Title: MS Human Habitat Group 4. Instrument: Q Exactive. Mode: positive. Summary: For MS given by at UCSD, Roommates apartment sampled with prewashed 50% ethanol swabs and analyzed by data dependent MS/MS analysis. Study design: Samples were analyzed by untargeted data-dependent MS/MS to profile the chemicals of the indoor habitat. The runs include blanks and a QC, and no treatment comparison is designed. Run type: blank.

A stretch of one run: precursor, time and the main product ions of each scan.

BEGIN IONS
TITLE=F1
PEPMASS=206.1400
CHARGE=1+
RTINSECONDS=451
137.082 999
206.143 932
165.113 745
161.082 677
115.964 633
148.087 619
164.093 552
179.093 542
112.087 480
110.072 471
124.087 465
189.114 451
97.076 400
163.100 388
164.118 382
122.071 381
134.071 366
165.079 355
END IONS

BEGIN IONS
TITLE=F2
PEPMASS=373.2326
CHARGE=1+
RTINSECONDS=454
327.226 999
90.977 614
373.236 217
328.231 198
327.193 84
328.202 39
110.072 32
315.199 28
151.826 27
125.026 25
329.246 24
299.293 24
213.763 23
END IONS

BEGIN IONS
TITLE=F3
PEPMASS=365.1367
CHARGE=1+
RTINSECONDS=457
365.136 999
110.072 178
303.235 73
319.226 69
112.088 62
184.890 58
129.989 54
116.853 53
242.935 52
111.093 52
135.118 47
204.065 44
214.164 43
END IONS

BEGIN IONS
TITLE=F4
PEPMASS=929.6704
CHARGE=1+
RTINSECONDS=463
929.665 999
234.766 31
413.690 31
286.284 30
80.087 27
129.942 26
END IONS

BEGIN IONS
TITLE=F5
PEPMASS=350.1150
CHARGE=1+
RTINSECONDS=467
268.062 999
309.088 430
270.060 376
311.086 180
269.065 163
90.977 124
227.035 73
310.098 54
229.017 54
228.019 46
80.949 29
268.022 29
229.036 28
138.994 25
251.039 23
END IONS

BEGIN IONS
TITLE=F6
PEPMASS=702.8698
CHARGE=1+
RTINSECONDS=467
226.951 999
90.977 720
158.964 557
80.948 287
563.515 160
216.926 136
296.870 121
82.946 73
294.942 73
362.931 68
306.900 62
687.309 49
160.809 39
89.061 38
694.442 35
433.117 35
513.743 30
END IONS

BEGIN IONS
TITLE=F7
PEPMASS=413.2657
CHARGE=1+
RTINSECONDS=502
413.265 999
301.146 207
103.265 58
91.304 54
102.433 47
109.329 46
END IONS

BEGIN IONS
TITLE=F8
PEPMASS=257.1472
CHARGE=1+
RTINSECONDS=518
140.068 999
234.956 130
253.884 129
197.894 120
257.151 119
215.904 92
228.917 45
217.960 44
141.073 39
84.961 36
233.896 34
194.945 28
240.827 25
197.877 23
235.916 22
END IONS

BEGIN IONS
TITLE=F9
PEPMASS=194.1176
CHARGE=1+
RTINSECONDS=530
194.121 999
135.046 456
170.976 83
136.049 44
142.980 42
89.061 35
141.970 32
107.051 28
172.953 26
109.959 24
113.964 24
188.925 24
149.962 23
171.040 21
172.980 19
153.029 15
131.953 14
138.068 13
END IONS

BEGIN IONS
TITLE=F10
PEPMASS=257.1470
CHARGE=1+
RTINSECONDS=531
140.068 999
234.956 106
194.946 45
217.963 43
141.073 42
253.883 37
197.893 35
215.903 27
228.915 27
234.933 25
235.873 23
103.077 22
200.922 21
END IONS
